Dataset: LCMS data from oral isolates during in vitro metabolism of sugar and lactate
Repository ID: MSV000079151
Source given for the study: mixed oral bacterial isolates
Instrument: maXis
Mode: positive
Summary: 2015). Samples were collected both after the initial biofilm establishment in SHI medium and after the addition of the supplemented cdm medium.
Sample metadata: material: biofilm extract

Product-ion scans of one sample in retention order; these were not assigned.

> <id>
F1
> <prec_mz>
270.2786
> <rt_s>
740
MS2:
270.277   100
215.180   22
109.101   17
135.003   12
146.103   12
149.133   12
181.012   12
97.993   11
145.102   11
147.120   11
227.179   11
119.085   11
155.082   10
161.133   10

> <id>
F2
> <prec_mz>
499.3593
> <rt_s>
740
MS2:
499.362   100
497.337   24
496.328   16
226.953   15
496.823   14
145.109   13
338.195   12
463.420   12
164.051   12
203.137   12
204.092   12
243.117   12
497.836   11
416.243   10

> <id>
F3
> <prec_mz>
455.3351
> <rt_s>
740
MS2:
455.334   100
452.424   17
436.334   12
183.117   12
453.329   12
234.963   10
219.135   10
199.093   9
115.983   9
426.247   9
426.814   9
219.167   9
300.016   9
443.817   9

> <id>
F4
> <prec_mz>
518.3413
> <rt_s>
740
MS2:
518.340   100
475.316   46
515.394   25
477.333   21
516.341   20
479.165   17
479.358   17
366.141   15
487.885   15
390.281   15
441.363   13
379.928   13
502.147   13
314.962   13

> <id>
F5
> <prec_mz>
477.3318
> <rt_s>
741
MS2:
477.330   100
475.317   96
439.131   71
430.241   13
474.305   13
151.032   12
140.149   11
291.195   11
280.695   11
137.007   10
301.224   10
436.310   10
437.305   10
191.049   10

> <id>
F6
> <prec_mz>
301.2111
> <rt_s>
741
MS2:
301.211   100
258.250   45
240.235   16
276.257   9
107.092   8
259.254   7
187.111   7
211.160   7
103.073   6
239.244   6
299.358   6
188.169   5
259.162   5
271.129   5

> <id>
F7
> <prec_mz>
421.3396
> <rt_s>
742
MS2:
421.338   100
419.291   70
331.210   12
313.200   11
404.340   9
418.275   8
264.268   7
140.072   7
165.160   6
282.273   6
283.292   6
150.129   6
238.168   6
336.072   6

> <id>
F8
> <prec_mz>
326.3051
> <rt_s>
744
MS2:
326.305   100
182.141   4
311.297   4
185.129   3
107.088   3
88.075   3
137.136   3
119.085   3
275.188   3
217.104   3
162.998   3
279.260   3
312.298   2
222.236   2

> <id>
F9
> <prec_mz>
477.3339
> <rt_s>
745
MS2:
439.133   100
477.330   88
475.320   61
474.827   27
116.053   20
475.400   18
474.401   18
440.136   15
191.178   13
474.307   13
172.119   12
437.334   12
189.169   11
212.052   11

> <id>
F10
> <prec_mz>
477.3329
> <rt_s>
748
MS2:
439.131   100
477.331   49
172.115   33
116.052   30
475.319   28
440.141   21
475.413   11
331.205   11
285.025   11
135.000   10
205.105   10
441.351   9
174.109   9
438.295   9

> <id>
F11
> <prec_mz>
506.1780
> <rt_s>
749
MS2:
506.179   100
504.449   20
366.182   13
172.114   13
123.084   13
156.142   12
264.261   12
504.320   12
158.003   11
495.824   11
150.131   11
219.105   11
465.147   11
135.085   10

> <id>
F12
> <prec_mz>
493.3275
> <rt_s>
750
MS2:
493.329   100
491.316   28
203.137   22
490.442   16
450.284   14
453.305   14
473.369   13
269.019   13
425.171   13
192.019   12
230.126   12
464.315   12
124.990   11
199.149   11

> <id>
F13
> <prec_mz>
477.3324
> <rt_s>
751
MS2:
439.133   100
477.332   58
475.318   48
116.053   19
172.117   11
440.137   10
475.255   9
475.100   8
180.039   6
474.244   6
192.137   6
233.155   6
265.989   6
279.084   5

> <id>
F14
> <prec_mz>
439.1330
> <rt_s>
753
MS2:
310.309   100
439.138   22
437.329   20
399.196   19
172.116   17
361.290   15
296.222   15
437.396   14
311.309   14
421.349   14
116.056   12
395.334   11
265.141   10
355.312   10

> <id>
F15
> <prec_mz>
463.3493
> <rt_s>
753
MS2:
463.351   100
461.337   12
421.257   10
172.114   9
311.319   9
226.966   8
213.041   8
460.357   8
236.060   8
377.844   8
435.296   8
460.390   8
209.123   8
407.290   8

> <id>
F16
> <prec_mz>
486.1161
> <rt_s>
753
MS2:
319.129   100
320.132   34
486.111   22
172.116   21
287.158   17
152.143   14
231.098   13
204.084   12
321.132   11
312.990   11
484.353   10
263.078   10
288.163   9
484.396   9

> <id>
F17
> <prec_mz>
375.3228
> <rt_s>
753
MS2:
172.115   100
116.053   31
173.120   10

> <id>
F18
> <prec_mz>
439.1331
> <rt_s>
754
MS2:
399.194   100
172.115   95
116.054   31
400.194   30
310.313   27
401.280   15
211.148   13
173.117   12
437.405   12
184.074   11
437.328   11
285.800   9
229.203   9
86.099   9

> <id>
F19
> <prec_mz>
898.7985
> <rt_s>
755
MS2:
522.595   100
523.600   34
524.603   12
172.115   8
226.949   7
399.188   7
523.336   5
521.318   5
641.512   5
270.323   5
524.378   5
305.971   5
507.283   5
276.232   4

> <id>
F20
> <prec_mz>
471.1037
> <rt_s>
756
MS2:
471.104   100
172.119   40
469.343   28
469.463   23
173.118   23
453.334   19
116.052   19
333.305   18
149.094   17
468.308   16
380.257   16
433.293   15
189.134   15
177.161   14

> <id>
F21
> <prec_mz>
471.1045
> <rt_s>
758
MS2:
471.102   100
172.116   50
116.054   21
200.949   19
173.116   16
468.463   16
425.335   15
469.342   14
458.288   13
415.180   12
100.048   12
302.239   11
469.306   11
468.433   10

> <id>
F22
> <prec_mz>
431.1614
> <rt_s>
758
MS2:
431.163   100
226.953   19
145.099   15
150.127   14
374.228   12
391.281   12
428.382   12
158.965   11
116.050   11
204.146   11
415.318   11
429.214   11
201.007   10
217.195   10

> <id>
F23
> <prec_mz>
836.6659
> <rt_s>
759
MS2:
441.130   100
415.188   64
447.355   62
172.115   50
439.131   44
442.135   44
184.072   40
836.668   32
443.128   26
652.601   24
416.195   21
440.135   18
448.355   17
116.054   16

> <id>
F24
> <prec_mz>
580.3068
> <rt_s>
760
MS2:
580.310   100
189.140   69
415.195   18
189.111   18
447.356   17
447.430   15
204.086   15
481.235   13
107.083   13
578.303   13
226.954   12
372.171   12
427.320   12
200.063   12

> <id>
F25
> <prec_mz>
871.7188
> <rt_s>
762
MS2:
447.355   100
415.186   29
448.359   24
416.191   11
417.187   7
172.115   6
449.360   6
480.355   6
835.648   5
477.335   5
450.332   4
481.368   4
475.315   4

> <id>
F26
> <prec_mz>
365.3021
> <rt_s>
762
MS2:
365.303   100
159.120   5
145.101   4
161.136   4
133.100   3
105.068   3
93.068   3
157.098   3
278.300   3
97.102   3
179.175   3
247.249   2
284.029   2
158.965   2

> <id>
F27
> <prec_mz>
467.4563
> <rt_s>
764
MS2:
467.456   100
465.335   44
311.293   38
183.186   20
157.176   18
464.426   11
427.353   10
465.484   9
312.308   9
149.142   8
451.320   8
183.117   8
259.165   7
425.349   7

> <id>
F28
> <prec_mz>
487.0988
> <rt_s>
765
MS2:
156.138   100
485.478   25
485.384   24
201.205   15
157.137   15
423.156   15
487.097   14
424.160   13
445.300   11
484.373   10
228.232   10
484.462   10
147.115   9
283.264   9

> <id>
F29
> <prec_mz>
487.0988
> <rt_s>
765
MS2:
485.378   100
156.138   98
423.153   27
487.102   24
226.952   22
157.141   21
484.476   17
485.472   15
331.967   14
266.158   14
155.105   13
190.131   12
316.245   12
445.304   12

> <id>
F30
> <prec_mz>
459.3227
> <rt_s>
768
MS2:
459.322   100
457.306   21
456.282   8
161.040   6
277.166   6
116.055   6
418.075   6
219.173   6
446.319   6
307.173   6
172.088   5
249.149   5
457.455   5
172.114   5

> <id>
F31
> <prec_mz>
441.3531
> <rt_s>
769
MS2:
438.399   100
439.320   90
439.413   87
121.103   43
199.110   43
96.093   42
270.320   42
298.267   42
421.341   42
255.223   41
405.341   41
268.869   41
379.291   40
172.112   39

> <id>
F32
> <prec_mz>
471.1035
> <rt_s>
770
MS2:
471.105   100
172.116   31
468.458   24
116.052   11
433.318   10
183.190   9
469.320   9
453.329   9
451.307   8
452.324   7
209.138   6
187.144   6
200.947   6
468.354   6

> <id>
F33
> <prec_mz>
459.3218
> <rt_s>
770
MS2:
459.324   100
457.302   18
456.358   17
150.131   13
457.464   11
456.820   9
287.195   8
163.148   8
199.113   8
294.263   8
437.093   8
440.323   8
159.119   7
297.224   7

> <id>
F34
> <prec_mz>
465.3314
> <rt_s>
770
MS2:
465.334   100
463.326   24
172.114   21
462.402   20
463.403   19
311.296   17
403.321   16
260.113   15
183.186   13
184.188   13
271.982   13
261.114   12
407.283   12
168.001   12

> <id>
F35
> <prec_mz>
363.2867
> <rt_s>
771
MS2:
363.286   100
158.967   13
167.994   13
226.956   10
297.059   8
172.109   7
327.186   7
349.157   7
333.142   6
124.020   6
159.966   6
254.173   6
361.264   6
361.151   6

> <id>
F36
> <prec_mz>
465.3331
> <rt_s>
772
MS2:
465.333   100
463.329   13
463.153   7
423.325   6
462.412   5
447.325   4
463.412   4
419.315   4
435.309   4
133.103   3
424.334   3
449.331   3
147.113   3
231.199   3

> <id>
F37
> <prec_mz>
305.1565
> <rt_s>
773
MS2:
305.157   100
237.920   10
303.144   9
242.169   8
303.085   7
303.266   6
285.245   6

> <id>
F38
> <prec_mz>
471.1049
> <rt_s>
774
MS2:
471.104   100
172.115   56
116.053   21
173.119   7
128.144   6
468.459   4
469.462   4
469.367   4
118.052   4
468.356   3
397.160   3
270.973   3
286.034   3
453.345   3

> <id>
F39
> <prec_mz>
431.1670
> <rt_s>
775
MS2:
227.080   100
431.170   90
172.117   17
228.082   12
245.092   9
116.055   9
229.075   6

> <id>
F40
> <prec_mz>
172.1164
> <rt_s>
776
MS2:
117.054   100
116.970   74

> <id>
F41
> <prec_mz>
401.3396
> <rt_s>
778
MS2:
401.340   100
227.183   11
399.307   10
184.073   9
365.315   9
147.120   8
175.112   7
377.268   7
257.186   6
348.008   6
161.095   6
190.994   6
235.119   6
150.134   5

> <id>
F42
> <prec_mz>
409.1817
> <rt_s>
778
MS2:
172.116   100
204.087   33
184.074   15
116.052   15
369.277   13
173.117   12
264.267   12
205.087   8
370.279   7
394.412   6
125.001   6
265.274   5
174.113   4
185.072   4

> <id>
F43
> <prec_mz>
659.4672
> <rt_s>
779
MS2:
659.467   100
657.417   25
217.103   16
656.297   14
621.907   12
359.222   10
657.296   10
136.089   10
616.192   10
355.184   9
641.594   9
657.359   9
639.408   9
211.097   8

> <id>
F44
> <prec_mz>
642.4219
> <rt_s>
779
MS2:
642.422   100
545.380   14
472.106   13
173.081   12
599.514   12
135.106   11
172.114   11
232.092   11
270.026   11
145.047   11
370.927   11
621.634   11
227.993   11
575.440   11

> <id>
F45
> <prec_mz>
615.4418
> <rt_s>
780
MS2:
615.442   100
613.287   15
613.414   5
612.281   4
571.408   4
468.360   4
331.177   4
569.868   4
293.148   4
484.265   4
177.089   4
571.327   3
150.127   3
314.150   3

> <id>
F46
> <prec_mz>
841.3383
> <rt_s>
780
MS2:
184.072   100
431.165   84
227.078   74
837.673   36
432.169   27
654.622   22
433.161   21
434.395   20
167.982   19
362.920   19
185.079   17
655.595   17
836.662   16
472.112   15

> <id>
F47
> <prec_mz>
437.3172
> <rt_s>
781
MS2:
437.319   100
419.329   15
434.397   14
319.261   14
435.318   12
268.265   9
418.333   9
397.299   9
301.248   8
143.086   8
380.464   8
426.300   7
231.170   7
310.222   7

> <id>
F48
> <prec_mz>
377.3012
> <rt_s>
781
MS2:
377.303   100
334.313   43
243.937   20
335.305   20
149.029   17
210.005   17
275.122   17
158.968   16
375.384   16
264.263   14
375.187   14
334.360   14
147.118   13
321.266   13

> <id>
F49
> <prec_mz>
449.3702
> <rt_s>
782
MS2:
449.373   100
167.994   12
447.330   6
310.312   6
109.105   2
243.947   2
169.003   2
446.378   2
336.153   2
169.988   2
164.138   2
171.077   2
351.190   2
405.293   2

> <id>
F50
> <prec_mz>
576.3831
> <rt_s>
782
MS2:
576.383   100
573.423   11
518.386   6
457.358   5
289.144   5
150.127   5
136.111   4
519.400   4
574.362   4
517.381   3
574.422   3
573.527   3
165.124   3
413.026   3

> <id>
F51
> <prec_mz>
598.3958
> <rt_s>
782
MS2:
598.396   100
266.167   23
595.406   18
150.127   17
596.404   16
596.485   15
428.341   14
173.078   13
596.599   13
313.170   10
388.130   10
506.276   10
410.357   9
314.176   9

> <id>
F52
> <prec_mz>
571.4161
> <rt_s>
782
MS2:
571.417   100
569.397   14
569.582   11
150.128   11
568.380   8
133.101   6
172.119   6
147.123   5
248.151   5
282.282   5
309.165   5
552.243   5
210.117   5
287.168   5

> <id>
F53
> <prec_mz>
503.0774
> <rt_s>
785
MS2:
172.116   100
116.053   26
173.118   20
503.076   15
174.110   8

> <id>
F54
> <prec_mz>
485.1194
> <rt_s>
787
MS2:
485.120   100
116.052   32
483.363   24
172.115   23
150.130   15
186.132   12
482.476   8
447.330   8
293.109   6
294.116   6
482.369   6
469.327   6
117.060   5
445.314   5

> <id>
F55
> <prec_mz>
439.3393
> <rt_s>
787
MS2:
439.340   100
184.070   28
437.309   27
437.337   26
437.244   25
437.395   23
377.320   19
436.394   17
196.109   17
365.277   17
172.117   16
415.899   16
215.144   16
278.812   16

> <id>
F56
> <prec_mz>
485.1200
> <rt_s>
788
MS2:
485.121   100
150.128   32
116.053   28
172.117   27
483.376   19
483.346   16
445.306   16
186.131   12
482.348   10
151.130   7
444.119   7
330.217   7
441.324   6
154.165   6

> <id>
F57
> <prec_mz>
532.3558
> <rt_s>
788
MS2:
532.357   100
150.129   38
493.331   19
530.378   14
529.323   13
473.378   12
489.375   12
179.044   11
529.370   11
495.339   11
461.340   10
489.139   10
521.359   10
530.433   10

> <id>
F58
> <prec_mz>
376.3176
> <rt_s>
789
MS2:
376.318   100
374.338   6
161.126   4
306.894   4
367.708   4
334.163   4
187.144   4
105.073   4
223.172   4
123.113   4
175.148   4
362.259   3
206.896   3
334.300   3

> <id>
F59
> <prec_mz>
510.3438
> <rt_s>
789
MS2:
510.347   100
508.578   13
172.122   13
472.113   11
508.487   10
508.397   10
306.891   9
507.293   8
353.368   7
466.334   7
157.077   6
273.793   6
471.102   6
90.975   6

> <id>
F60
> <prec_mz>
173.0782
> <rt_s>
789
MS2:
173.078   100
107.071   13
160.099   11
125.137   11
159.086   11
